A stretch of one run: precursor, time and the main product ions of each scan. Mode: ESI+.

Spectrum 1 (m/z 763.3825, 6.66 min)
small (below 15%): 125.000, 761.586. medium (15-50%): 185.076, 186.077. large (above 50% of base peak): 184.073.

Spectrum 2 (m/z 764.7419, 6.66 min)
small (below 15%): 187.082, 762.168. medium (15-50%): 184.073, 185.076, 186.077. large (above 50% of base peak): 579.533.

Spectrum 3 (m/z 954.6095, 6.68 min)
medium (15-50%): 184.073, 954.612. large (above 50% of base peak): 760.582.

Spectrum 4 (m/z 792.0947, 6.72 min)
small (below 15%): 185.076, 186.079, 390.282. medium (15-50%): 184.091, 651.527. large (above 50% of base peak): 184.073, 606.562, 792.094.

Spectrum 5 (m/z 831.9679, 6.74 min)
small (below 15%): 829.095. medium (15-50%): 185.082, 648.553, 648.573, 772.558, 772.585, 811.599. large (above 50% of base peak): 184.073, 810.603, 811.640.

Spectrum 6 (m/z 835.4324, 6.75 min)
small (below 15%): 125.001, 185.076, 832.950. large (above 50% of base peak): 184.074.

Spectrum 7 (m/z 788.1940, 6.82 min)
small (below 15%): 86.098, 125.000. medium (15-50%): 185.076. large (above 50% of base peak): 184.074.

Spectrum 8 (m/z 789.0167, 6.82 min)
small (below 15%): 86.099, 125.000, 186.078, 786.095. medium (15-50%): 185.076. large (above 50% of base peak): 184.074.

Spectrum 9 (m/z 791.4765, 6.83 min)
small (below 15%): 87.102, 125.007, 507.369, 788.589, 788.618. medium (15-50%): 185.077, 186.079, 187.078, 606.559. large (above 50% of base peak): 184.074.

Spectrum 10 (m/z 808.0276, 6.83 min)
small (below 15%): 86.098, 185.073, 603.569. medium (15-50%): 788.597. large (above 50% of base peak): 184.073, 786.594, 787.616.

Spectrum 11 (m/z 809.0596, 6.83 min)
small (below 15%): 86.102, 125.001, 146.982, 524.318, 625.557, 749.566. medium (15-50%): 603.529. large (above 50% of base peak): 184.074, 625.517, 749.513.

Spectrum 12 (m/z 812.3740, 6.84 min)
small (below 15%): 86.099, 125.000, 186.079, 809.027, 810.015, 810.601. medium (15-50%): 185.076. large (above 50% of base peak): 184.073.

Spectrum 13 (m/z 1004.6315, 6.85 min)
small (below 15%): 184.073. medium (15-50%): 1004.631. large (above 50% of base peak): 810.598.

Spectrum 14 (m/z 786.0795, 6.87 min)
small (below 15%): 125.001, 185.077, 524.366, 784.068, 784.103, 784.126. large (above 50% of base peak): 184.074.

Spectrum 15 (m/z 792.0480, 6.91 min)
small (below 15%): 125.010, 185.082, 502.323, 504.354, 651.554, 748.497, 792.047. medium (15-50%): 650.530, 774.598. large (above 50% of base peak): 184.073.

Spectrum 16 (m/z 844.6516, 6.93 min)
medium (15-50%): 184.073. large (above 50% of base peak): 786.600.

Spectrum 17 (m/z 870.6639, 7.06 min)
small (below 15%): 184.073. medium (15-50%): 870.663. large (above 50% of base peak): 812.616.

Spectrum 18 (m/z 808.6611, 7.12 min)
small (below 15%): 624.562, 625.519, 749.498, 806.073. medium (15-50%): 625.573, 748.562. large (above 50% of base peak): 184.073, 749.564.

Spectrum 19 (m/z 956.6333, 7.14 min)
small (below 15%): 184.073. medium (15-50%): 956.628. large (above 50% of base peak): 762.600.

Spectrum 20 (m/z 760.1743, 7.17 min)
small (below 15%): 125.002, 185.078, 741.616, 757.262. large (above 50% of base peak): 184.074.

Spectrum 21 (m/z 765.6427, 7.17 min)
small (below 15%): 125.002, 187.083, 219.168, 388.292, 763.216. medium (15-50%): 185.076, 186.077, 579.535. large (above 50% of base peak): 184.074, 580.539.

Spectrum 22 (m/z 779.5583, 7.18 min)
small (below 15%): 385.274, 386.278, 387.289, 390.278, 391.278, 637.546, 637.577. medium (15-50%): 389.307, 390.308. large (above 50% of base peak): 638.556.

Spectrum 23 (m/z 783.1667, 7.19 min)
small (below 15%): 723.550, 759.641. medium (15-50%): 760.652. large (above 50% of base peak): 184.072, 599.549.

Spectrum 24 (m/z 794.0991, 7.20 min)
small (below 15%): 125.000, 166.065, 184.902, 185.076, 504.342, 524.365, 605.540, 794.111. large (above 50% of base peak): 184.073, 788.614.

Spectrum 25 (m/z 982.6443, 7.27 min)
small (below 15%): 184.073. medium (15-50%): 982.647. large (above 50% of base peak): 788.613.

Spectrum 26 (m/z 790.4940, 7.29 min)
small (below 15%): 186.078, 605.543, 788.124, 790.503. medium (15-50%): 185.077. large (above 50% of base peak): 184.073.

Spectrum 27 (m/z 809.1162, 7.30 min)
small (below 15%): 749.496, 749.535, 749.592, 806.078. medium (15-50%): 667.568, 748.565, 809.118. large (above 50% of base peak): 184.074, 625.574, 749.567.

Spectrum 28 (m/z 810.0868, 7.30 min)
small (below 15%): 184.089, 185.076, 749.566. large (above 50% of base peak): 184.073, 626.574, 750.572.

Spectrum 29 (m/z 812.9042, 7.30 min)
small (below 15%): 86.099, 125.001, 184.855, 810.094. medium (15-50%): 185.076, 794.659. large (above 50% of base peak): 184.074.

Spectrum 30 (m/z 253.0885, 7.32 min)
small (below 15%): 88.938, 114.955, 134.979, 152.987, 253.091. medium (15-50%): 59.065. large (above 50% of base peak): 116.969, 195.036.

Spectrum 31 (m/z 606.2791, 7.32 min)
medium (15-50%): 223.052, 224.055, 271.205, 272.210, 494.195, 550.256. large (above 50% of base peak): 279.114, 280.118, 335.177, 336.181.

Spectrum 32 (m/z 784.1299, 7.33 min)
medium (15-50%): 184.080, 337.272, 337.287. large (above 50% of base peak): 184.072, 600.558, 600.584, 724.573.

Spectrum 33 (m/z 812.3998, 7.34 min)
small (below 15%): 124.999, 185.076, 794.653, 809.102, 810.122. large (above 50% of base peak): 184.073.

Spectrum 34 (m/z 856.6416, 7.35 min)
small (below 15%): 125.000, 673.507, 791.528, 796.664, 798.642, 848.624, 848.649, 848.688. medium (15-50%): 184.073. large (above 50% of base peak): 856.636.

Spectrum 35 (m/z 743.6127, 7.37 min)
small (below 15%): 120.967, 184.077, 580.544, 584.586, 602.557. medium (15-50%): 584.563, 602.519, 725.619. large (above 50% of base peak): 602.583, 743.616.

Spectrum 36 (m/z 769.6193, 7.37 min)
small (below 15%): 184.075, 390.377, 610.569, 610.590, 628.549, 708.558, 726.529, 751.618. medium (15-50%): 628.607. large (above 50% of base peak): 769.611.

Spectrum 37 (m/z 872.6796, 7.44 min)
small (below 15%): 219.168, 526.326, 543.315, 812.587, 813.574. medium (15-50%): 184.074. large (above 50% of base peak): 814.635.

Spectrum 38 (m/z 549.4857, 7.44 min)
small (below 15%): 81.074, 211.204, 236.234, 237.221, 237.240, 264.273, 265.269. medium (15-50%): 531.541. large (above 50% of base peak): 549.484.

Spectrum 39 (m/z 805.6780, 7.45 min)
small (below 15%): 592.591, 598.596, 616.607, 622.611, 746.601, 747.595, 776.100, 803.111. medium (15-50%): 184.073. large (above 50% of base peak): 805.673.

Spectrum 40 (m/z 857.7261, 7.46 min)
small (below 15%): 797.542, 798.634. medium (15-50%): 184.073, 857.716. large (above 50% of base peak): 799.665.

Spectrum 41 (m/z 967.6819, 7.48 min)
small (below 15%): 773.704. medium (15-50%): 184.074, 967.678. large (above 50% of base peak): 773.650.

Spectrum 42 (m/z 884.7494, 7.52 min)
small (below 15%): 86.098, 184.073, 198.089, 701.567, 813.687, 824.613, 825.585, 826.665, 826.697. large (above 50% of base peak): 884.758.

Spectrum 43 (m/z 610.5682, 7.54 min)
small (below 15%): 221.083, 266.997, 281.051, 593.512. medium (15-50%): 311.259, 313.275, 337.275, 355.070. large (above 50% of base peak): 339.290, 575.504.

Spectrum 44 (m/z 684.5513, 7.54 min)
small (below 15%): 311.248, 649.510, 667.506, 667.536. medium (15-50%): 339.307, 385.275, 575.508. large (above 50% of base peak): 339.288, 649.532, 684.554.

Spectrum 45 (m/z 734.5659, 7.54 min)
small (below 15%): 366.228, 593.596, 609.267. medium (15-50%): 184.072, 593.553. large (above 50% of base peak): 734.572.

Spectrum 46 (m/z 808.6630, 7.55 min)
small (below 15%): 262.255, 264.269, 625.515, 646.613, 749.557. medium (15-50%): 184.074, 610.589, 628.601, 749.503. large (above 50% of base peak): 790.657.

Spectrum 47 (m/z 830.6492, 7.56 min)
small (below 15%): 184.074, 185.075, 647.502, 668.626, 689.594, 771.492, 771.597, 772.619, 827.992. large (above 50% of base peak): 830.661.

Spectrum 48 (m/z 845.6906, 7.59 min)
small (below 15%): 185.080, 662.554, 683.636, 687.441, 786.575, 826.671. medium (15-50%): 786.543, 787.601. large (above 50% of base peak): 184.073, 787.663.

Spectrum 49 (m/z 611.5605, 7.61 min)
small (below 15%): 263.237, 264.241, 313.272, 313.298, 338.275, 338.291, 576.546. medium (15-50%): 314.278, 337.276. large (above 50% of base peak): 576.505.

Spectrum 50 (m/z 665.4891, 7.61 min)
small (below 15%): 385.149, 495.260. medium (15-50%): 440.201, 441.205, 496.270, 552.339, 608.397. large (above 50% of base peak): 497.273, 553.336, 609.396.

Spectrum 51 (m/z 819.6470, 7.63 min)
small (below 15%): 125.001, 612.612, 630.619, 636.634, 760.624, 790.114, 795.681, 813.678. medium (15-50%): 184.074. large (above 50% of base peak): 819.650.

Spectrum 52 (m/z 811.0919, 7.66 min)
small (below 15%): 364.351, 389.303, 750.563. medium (15-50%): 184.074, 626.583, 751.598. large (above 50% of base peak): 627.586, 751.572.

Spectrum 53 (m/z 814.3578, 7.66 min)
small (below 15%): 86.099, 125.000, 185.075, 795.672, 796.693, 811.091, 811.113, 812.692. large (above 50% of base peak): 184.074.

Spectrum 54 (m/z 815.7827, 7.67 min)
small (below 15%): 125.000, 186.078, 797.679, 813.103. medium (15-50%): 185.077. large (above 50% of base peak): 184.074.

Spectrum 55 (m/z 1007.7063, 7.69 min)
small (below 15%): 184.073. medium (15-50%): 1007.714. large (above 50% of base peak): 813.681.

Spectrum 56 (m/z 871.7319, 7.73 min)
small (below 15%): 812.564, 871.729. medium (15-50%): 184.073. large (above 50% of base peak): 813.683.

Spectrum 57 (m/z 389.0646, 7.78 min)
small (below 15%): 134.979, 152.988, 371.054, 389.065. medium (15-50%): 116.969. large (above 50% of base peak): 195.036.

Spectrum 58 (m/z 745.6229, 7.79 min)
small (below 15%): 184.076, 264.270, 392.403, 604.640, 605.192, 727.607. medium (15-50%): 586.589, 727.629. large (above 50% of base peak): 604.603, 745.613.

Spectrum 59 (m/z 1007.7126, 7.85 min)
small (below 15%): 184.073, 947.653. medium (15-50%): 1007.711. large (above 50% of base peak): 813.682.

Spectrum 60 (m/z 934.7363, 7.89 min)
small (below 15%): 184.072, 934.735. large (above 50% of base peak): 876.685.

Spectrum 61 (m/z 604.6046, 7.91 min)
small (below 15%): 236.239, 250.256, 252.275, 282.288, 340.355, 574.597, 586.582. medium (15-50%): 264.270. large (above 50% of base peak): 604.598.

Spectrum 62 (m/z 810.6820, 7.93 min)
small (below 15%): 252.268, 612.607, 616.568, 627.588, 648.626, 801.687. medium (15-50%): 264.269, 630.616. large (above 50% of base peak): 184.073, 792.668.

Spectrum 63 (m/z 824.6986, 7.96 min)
small (below 15%): 184.073, 640.599, 764.596, 822.037, 822.084. large (above 50% of base peak): 641.602, 765.596.

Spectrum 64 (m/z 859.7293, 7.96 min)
small (below 15%): 641.598, 641.637, 765.600, 800.531, 824.675, 841.723. medium (15-50%): 184.074. large (above 50% of base peak): 801.681, 859.727.

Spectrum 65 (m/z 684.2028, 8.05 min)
small (below 15%): 207.033, 221.085, 267.000, 281.051, 295.105, 355.070, 400.986. medium (15-50%): 341.019, 429.089. large (above 50% of base peak): 684.203.

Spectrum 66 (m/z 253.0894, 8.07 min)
small (below 15%): 88.940, 114.951, 134.978, 253.091. medium (15-50%): 59.064. large (above 50% of base peak): 116.969, 195.036.

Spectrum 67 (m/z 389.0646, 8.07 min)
small (below 15%): 134.980, 152.990, 389.067. medium (15-50%): 116.969, 371.054. large (above 50% of base peak): 195.036.

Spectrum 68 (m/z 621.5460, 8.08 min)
small (below 15%): 339.328, 341.308, 524.331, 585.599. medium (15-50%): 262.255, 263.257. large (above 50% of base peak): 339.289, 603.537, 603.586, 621.542.

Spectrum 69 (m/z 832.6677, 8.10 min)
small (below 15%): 146.981, 184.074, 185.078, 649.517, 652.673, 670.661, 772.496, 773.507, 773.570. large (above 50% of base peak): 832.667.

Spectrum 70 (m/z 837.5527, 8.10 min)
small (below 15%): 217.017, 837.555. medium (15-50%): 643.528, 654.615. large (above 50% of base peak): 778.607.

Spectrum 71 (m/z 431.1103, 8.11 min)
small (below 15%): 134.980, 152.989, 431.115. medium (15-50%): 116.969. large (above 50% of base peak): 195.037, 237.083.

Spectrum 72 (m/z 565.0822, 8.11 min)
small (below 15%): 116.969, 268.949, 310.999, 353.043, 565.078. medium (15-50%): 195.037, 329.008. large (above 50% of base peak): 371.054.

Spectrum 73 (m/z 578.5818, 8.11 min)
small (below 15%): 195.038, 291.161, 560.576, 560.588. medium (15-50%): 266.287, 312.320. large (above 50% of base peak): 578.589.

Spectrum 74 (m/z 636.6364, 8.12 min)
small (below 15%): 252.272, 262.257, 282.280, 441.983, 600.594, 601.511. medium (15-50%): 264.269. large (above 50% of base peak): 618.610.

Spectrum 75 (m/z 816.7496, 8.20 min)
small (below 15%): 125.000, 798.694, 814.117. medium (15-50%): 185.077. large (above 50% of base peak): 184.074.

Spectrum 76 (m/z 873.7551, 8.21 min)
small (below 15%): 185.079, 814.577, 873.748. medium (15-50%): 184.073. large (above 50% of base peak): 815.699.

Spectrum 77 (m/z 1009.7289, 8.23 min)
small (below 15%): 184.073. medium (15-50%): 1009.728. large (above 50% of base peak): 815.699.

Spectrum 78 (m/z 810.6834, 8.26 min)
small (below 15%): 264.269, 362.278, 449.359, 632.632, 648.628, 669.614, 751.572. medium (15-50%): 184.074, 630.617. large (above 50% of base peak): 810.677.

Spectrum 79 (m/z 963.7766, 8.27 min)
small (below 15%): 86.098, 282.280, 283.284, 722.530, 723.517, 866.681, 892.708, 904.700. medium (15-50%): 905.721. large (above 50% of base peak): 963.788.

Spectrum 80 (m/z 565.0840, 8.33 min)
small (below 15%): 116.969, 268.949, 310.996, 329.007, 353.044, 565.085. medium (15-50%): 195.036. large (above 50% of base peak): 371.055.

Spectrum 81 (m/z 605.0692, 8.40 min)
small (below 15%): 252.269, 340.359, 429.044, 586.602, 587.089. medium (15-50%): 264.270, 587.050, 605.063. large (above 50% of base peak): 217.017, 411.046.

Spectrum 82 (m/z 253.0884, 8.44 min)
small (below 15%): 88.940, 114.952, 134.980, 152.990, 253.090. medium (15-50%): 59.065. large (above 50% of base peak): 116.969, 195.037.

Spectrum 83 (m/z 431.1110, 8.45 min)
small (below 15%): 134.977, 431.112. medium (15-50%): 116.969. large (above 50% of base peak): 195.036, 237.084.

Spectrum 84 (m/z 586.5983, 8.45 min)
small (below 15%): 195.040, 236.241, 250.255, 340.353, 551.499. medium (15-50%): 369.354. large (above 50% of base peak): 264.267.

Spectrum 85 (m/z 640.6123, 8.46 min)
small (below 15%): 265.254, 623.559. medium (15-50%): 339.289, 341.306. large (above 50% of base peak): 605.548.

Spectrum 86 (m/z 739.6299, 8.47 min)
small (below 15%): 59.065, 59.073, 369.341, 369.367. large (above 50% of base peak): 739.631.

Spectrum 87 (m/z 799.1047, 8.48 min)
small (below 15%): 393.038, 781.088, 799.100. medium (15-50%): 217.019, 587.051, 605.073. large (above 50% of base peak): 411.047.

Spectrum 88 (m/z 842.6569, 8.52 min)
small (below 15%): 116.969, 146.980, 184.073, 630.617, 657.573, 757.561, 784.564, 795.570. large (above 50% of base peak): 195.036, 842.657.

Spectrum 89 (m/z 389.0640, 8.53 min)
small (below 15%): 134.979, 152.989, 329.006, 389.065. medium (15-50%): 116.969, 371.054. large (above 50% of base peak): 195.036.

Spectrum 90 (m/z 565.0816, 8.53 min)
small (below 15%): 116.970, 268.948, 310.995, 353.044, 565.082. medium (15-50%): 195.036, 329.009. large (above 50% of base peak): 371.055.

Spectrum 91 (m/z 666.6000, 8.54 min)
small (below 15%): 278.289, 337.270, 369.351. medium (15-50%): 339.292, 631.593, 648.623, 666.600. large (above 50% of base peak): 367.322, 631.560.

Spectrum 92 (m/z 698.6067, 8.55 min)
small (below 15%): 105.076, 147.117, 243.211, 247.245, 295.227, 295.257. medium (15-50%): 663.578, 671.617, 680.655. large (above 50% of base peak): 369.351.

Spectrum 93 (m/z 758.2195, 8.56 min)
small (below 15%): 147.066, 221.084, 326.966, 341.019, 355.070, 415.038, 429.089, 503.109. medium (15-50%): 281.052. large (above 50% of base peak): 758.222.

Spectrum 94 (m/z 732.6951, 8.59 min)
small (below 15%): 630.537, 647.607. medium (15-50%): 672.629, 714.637. large (above 50% of base peak): 184.074, 732.692.

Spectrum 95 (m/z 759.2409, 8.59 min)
medium (15-50%): 221.085, 282.048, 341.017, 416.036, 429.087, 565.088. large (above 50% of base peak): 281.052, 371.053, 503.108, 504.109.

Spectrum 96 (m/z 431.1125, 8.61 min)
small (below 15%): 134.977, 152.993, 431.116. medium (15-50%): 116.968. large (above 50% of base peak): 195.035, 237.083.

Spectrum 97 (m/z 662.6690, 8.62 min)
small (below 15%): 264.267, 266.284, 296.296, 626.622. medium (15-50%): 278.284. large (above 50% of base peak): 644.633.

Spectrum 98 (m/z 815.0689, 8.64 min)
small (below 15%): 184.072, 232.982, 324.908. medium (15-50%): 815.068. large (above 50% of base peak): 427.012, 603.028, 621.035, 797.060.

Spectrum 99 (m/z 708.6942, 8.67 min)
small (below 15%): 59.063, 59.071, 253.224, 386.349, 599.526. large (above 50% of base peak): 658.612, 708.697.

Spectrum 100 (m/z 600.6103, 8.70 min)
small (below 15%): 268.020. medium (15-50%): 250.255. large (above 50% of base peak): 264.269, 600.604.

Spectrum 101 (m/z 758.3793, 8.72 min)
small (below 15%): 125.002, 221.088, 281.046, 281.058, 341.014, 429.084, 503.109, 756.156. large (above 50% of base peak): 184.073, 758.381.

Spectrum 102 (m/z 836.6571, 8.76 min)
small (below 15%): 184.072, 642.609, 642.635, 651.531, 695.636, 777.579, 818.639. medium (15-50%): 361.270, 476.386. large (above 50% of base peak): 836.650.

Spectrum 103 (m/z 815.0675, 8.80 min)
small (below 15%): 184.074, 232.982, 324.908, 445.026, 560.996. large (above 50% of base peak): 427.011, 603.031, 621.042, 797.057, 815.069.

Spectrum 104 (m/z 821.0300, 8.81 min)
small (below 15%): 239.000, 393.035, 521.411, 609.053, 803.669. medium (15-50%): 433.025, 450.973, 803.070, 821.023. large (above 50% of base peak): 626.997.

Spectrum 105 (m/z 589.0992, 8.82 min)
small (below 15%): 377.057, 393.830, 589.102. medium (15-50%): 201.044. large (above 50% of base peak): 395.073.

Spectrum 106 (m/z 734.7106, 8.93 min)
small (below 15%): 59.064, 195.032, 593.610, 633.640, 658.645, 698.656. medium (15-50%): 184.073, 437.372, 699.623. large (above 50% of base peak): 734.708.

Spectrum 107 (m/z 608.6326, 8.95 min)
small (below 15%): 268.323, 340.356, 591.343. medium (15-50%): 268.301, 286.316, 590.621. large (above 50% of base peak): 608.630.

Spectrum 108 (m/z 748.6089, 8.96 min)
small (below 15%): 184.074, 264.262, 308.293, 369.361, 670.591, 730.594, 731.607, 746.210. medium (15-50%): 432.352. large (above 50% of base peak): 748.614.

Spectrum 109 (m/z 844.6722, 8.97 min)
small (below 15%): 116.967, 134.982, 184.073, 355.067, 650.645, 784.581, 786.644. medium (15-50%): 786.604. large (above 50% of base peak): 195.036, 844.671.

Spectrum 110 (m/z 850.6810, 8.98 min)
small (below 15%): 184.073, 217.019, 547.356, 577.515, 790.459, 799.640, 815.652, 815.693. medium (15-50%): 656.635. large (above 50% of base peak): 850.670.

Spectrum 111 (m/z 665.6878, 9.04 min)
small (below 15%): 264.269, 265.272, 279.286, 296.293, 297.298, 617.641, 629.641, 645.614. medium (15-50%): 278.284. large (above 50% of base peak): 647.652.

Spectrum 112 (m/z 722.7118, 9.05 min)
small (below 15%): 59.064, 264.270, 369.354, 452.231, 646.634, 646.652, 646.675, 664.655, 705.502. large (above 50% of base peak): 722.712.

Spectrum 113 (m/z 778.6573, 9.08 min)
small (below 15%): 193.016, 237.046, 461.296, 713.577, 725.631. medium (15-50%): 221.047, 473.329, 761.638. large (above 50% of base peak): 743.621, 778.659.

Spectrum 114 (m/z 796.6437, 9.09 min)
small (below 15%): 501.391, 737.456, 745.499, 747.515, 761.603, 794.154. medium (15-50%): 525.388, 763.520. large (above 50% of base peak): 184.074, 573.488.

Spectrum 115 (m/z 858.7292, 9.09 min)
small (below 15%): 116.967, 125.002, 184.072, 597.482, 646.642, 763.500, 775.543. medium (15-50%): 195.036. large (above 50% of base peak): 858.727.

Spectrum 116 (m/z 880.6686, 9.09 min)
small (below 15%): 184.075, 217.019, 542.461, 569.450, 573.487, 686.704, 821.636. medium (15-50%): 880.663. large (above 50% of base peak): 686.642.

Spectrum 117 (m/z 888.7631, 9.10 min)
small (below 15%): 575.526, 589.473, 590.493, 591.496, 601.538, 828.704. medium (15-50%): 575.495, 597.495. large (above 50% of base peak): 853.730, 888.755.

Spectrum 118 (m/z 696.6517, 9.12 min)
small (below 15%): 175.153, 297.278, 325.309, 369.354, 370.357, 412.375, 440.408, 678.683. medium (15-50%): 581.543. large (above 50% of base peak): 696.644.

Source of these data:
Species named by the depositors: Homo sapiens/Rattus norvegicus
Method: QTOF positive mode
Study: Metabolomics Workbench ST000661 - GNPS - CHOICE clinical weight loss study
